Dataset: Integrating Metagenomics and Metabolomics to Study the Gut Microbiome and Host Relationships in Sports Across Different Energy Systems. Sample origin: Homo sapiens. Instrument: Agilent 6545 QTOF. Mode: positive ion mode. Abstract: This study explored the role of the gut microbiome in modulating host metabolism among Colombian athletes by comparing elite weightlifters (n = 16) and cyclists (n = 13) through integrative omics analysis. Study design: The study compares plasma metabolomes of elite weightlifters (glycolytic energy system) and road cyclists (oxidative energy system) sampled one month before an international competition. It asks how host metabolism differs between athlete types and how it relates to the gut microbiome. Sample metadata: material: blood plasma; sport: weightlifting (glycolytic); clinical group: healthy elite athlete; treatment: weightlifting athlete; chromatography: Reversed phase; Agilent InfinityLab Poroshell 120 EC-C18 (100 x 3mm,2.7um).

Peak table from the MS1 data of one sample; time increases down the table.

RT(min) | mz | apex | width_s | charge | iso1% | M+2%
13.22 | 314.030 | 3.8e3 | 5 | - | - | -
13.22 | 566.339 | 3.6e3 | 6 | - | - | -
13.22 | 606.287 | 3.6e3 | 7 | - | - | -
13.22 | 258.110 | 3.5e3 | 5 | - | - | -
13.22 | 1091.701 | 3.0e3 | 4 | 1 | 79 | -
13.22 | 641.451 | 3.0e3 | 5 | - | - | -
13.22 | 815.513 | 2.8e3 | 3 | - | - | -
13.22 | 592.347 | 2.7e3 | 6 | - | - | -
13.22 | 535.354 | 2.4e3 | 4 | - | - | -
13.22 | 891.355 | 2.3e3 | 6 | 1 | 45 | -
13.22 | 536.354 | 2.1e3 | 4 | - | - | -
13.22 | 608.324 | 2.1e3 | 7 | - | - | -
13.22 | 568.337 | 1.5e3 | 7 | - | - | -
13.22 | 616.268 | 1.5e3 | 8 | - | - | -
13.22 | 614.340 | 1.4e3 | 4 | - | - | -
13.23 | 580.292 | 6.5e3 | 5 | 1 | 49 | 42
13.23 | 556.443 | 5.2e3 | 8 | - | - | -
13.23 | 550.829 | 4.9e3 | 4 | 2 | 74 | -
13.23 | 550.388 | 4.5e3 | 5 | 1 | 45 | -
13.23 | 543.345 | 3.4e3 | 4 | - | - | -
13.23 | 607.291 | 2.6e3 | 6 | - | - | -
13.23 | 564.358 | 1.9e3 | 12 | - | - | -
13.23 | 811.365 | 1.5e3 | 5 | - | - | -
13.23 | 944.116 | 1.5e3 | 4 | - | - | -
13.23 | 927.134 | 1.4e3 | 4 | - | - | -
13.23 | 670.431 | 1.3e3 | 5 | - | - | -
13.25 | 646.279 | 8.4e3 | 9 | 1 | 45 | 29
13.25 | 681.430 | 2.0e3 | 8 | - | - | -
13.25 | 680.426 | 1.6e3 | 11 | - | - | -
13.25 | 662.323 | 1.5e3 | 10 | - | - | -
13.25 | 680.215 | 1.4e3 | 4 | - | - | -
13.27 | 662.254 | 3.6e3 | 7 | 1 | 36 | -
13.27 | 778.538 | 2.0e3 | 29 | - | - | -
13.27 | 833.350 | 1.8e3 | 6 | - | - | -
13.27 | 825.561 | 1.2e3 | 13 | - | - | -
13.30 | 600.470 | 4.7e3 | 16 | 1 | 34 | -
13.30 | 87.936 | 2.6e3 | 14 | - | - | -
13.30 | 769.643 | 1.5e3 | 29 | - | - | -
13.30 | 339.274 | 1.3e3 | 8 | - | - | -
13.32 | 724.452 | 1.4e3 | 6 | - | - | -
13.32 | 480.338 | 1.3e3 | 45 | - | - | -
13.33 | 644.495 | 4.0e3 | 11 | 1 | 32 | -
13.33 | 437.348 | 1.2e3 | 19 | - | - | -
13.35 | 281.051 | 3.3e3 | 4 | - | - | -
13.35 | 121.072 | 1.5e3 | 40 | - | - | -
13.35 | 663.455 | 1.3e3 | 5 | - | - | -
13.35 | 494.308 | 1.3e3 | 9 | - | - | -
13.35 | 121.040 | 1.3e3 | 13 | - | - | -
13.35 | 798.630 | 1.2e3 | 14 | - | - | -
13.37 | 688.521 | 3.4e3 | 8 | 1 | 42 | -
13.37 | 486.379 | 3.0e3 | 6 | - | - | -
13.37 | 461.325 | 2.9e3 | 6 | - | - | -
13.37 | 678.511 | 1.9e3 | 10 | - | - | -
13.37 | 283.264 | 1.2e3 | 11 | - | - | -
13.37 | 531.366 | 1.2e3 | 6 | - | - | -
13.38 | 285.243 | 3.9e3 | 5 | - | - | -
13.38 | 421.332 | 1.9e3 | 10 | - | - | -
13.38 | 222.113 | 1.5e3 | 30 | - | - | -
13.38 | 90.948 | 1.5e3 | 10 | - | - | -
13.38 | 101.949 | 1.5e3 | 5 | - | - | -
13.38 | 439.343 | 1.4e3 | 9 | - | - | -
13.38 | 114.092 | 1.4e3 | 14 | - | - | -
13.38 | 71.929 | 1.4e3 | 21 | - | - | -
13.38 | 352.323 | 1.4e3 | 8 | - | - | -
13.38 | 886.517 | 1.3e3 | 15 | - | - | -
13.40 | 336.327 | 5.1e3 | 5 | - | - | -
13.40 | 282.280 | 3.1e3 | 6 | - | - | -
13.40 | 820.611 | 2.2e3 | 18 | 1 | 48 | -
13.40 | 383.205 | 2.1e3 | 70 | - | - | -
13.40 | 73.945 | 1.6e3 | 23 | - | - | -
13.40 | 536.166 | 1.5e3 | 30 | - | - | -
13.40 | 459.308 | 1.2e3 | 11 | - | - | -
13.42 | 529.352 | 3.0e3 | 6 | - | - | -
13.42 | 376.320 | 2.9e3 | 7 | - | - | -
13.42 | 338.361 | 2.3e3 | 13 | - | - | -
13.42 | 746.596 | 2.2e3 | 8 | - | - | -
13.42 | 508.340 | 2.0e3 | 4 | - | - | -
13.42 | 223.169 | 1.9e3 | 7 | - | - | -
13.42 | 788.557 | 1.6e3 | 42 | - | - | -
13.42 | 353.268 | 1.4e3 | 13 | - | - | -
13.43 | 776.572 | 2.2e3 | 17 | 1 | 63 | -
13.43 | 57.070 | 2.0e3 | 16 | - | - | -
13.43 | 719.574 | 1.6e3 | 58 | - | - | -
13.43 | 718.585 | 1.5e3 | 39 | - | - | -
13.43 | 628.376 | 1.3e3 | 9 | - | - | -
13.45 | 468.441 | 5.1e3 | 5 | 1 | 34 | -
13.45 | 337.167 | 1.3e3 | 15 | - | - | -
13.45 | 679.508 | 1.2e3 | 14 | - | - | -
13.46 | 177.113 | 1.5e3 | 15 | - | - | -
13.46 | 91.940 | 1.3e3 | 8 | - | - | -
13.48 | 219.175 | 3.4e3 | 5 | - | - | -
13.48 | 583.325 | 2.8e3 | 9 | 1 | 50 | -
13.48 | 261.222 | 2.6e3 | 5 | - | - | -
13.48 | 788.663 | 2.0e3 | 12 | - | - | -
13.48 | 736.520 | 1.9e3 | 9 | 1 | 59 | -
13.48 | 177.127 | 1.8e3 | 13 | - | - | -
13.48 | 477.357 | 1.6e3 | 10 | - | - | -
13.48 | 752.556 | 1.2e3 | 8 | - | - | -
13.48 | 84.938 | 1.2e3 | 25 | - | - | -
13.50 | 503.335 | 6.2e3 | 5 | 1 | 32 | -
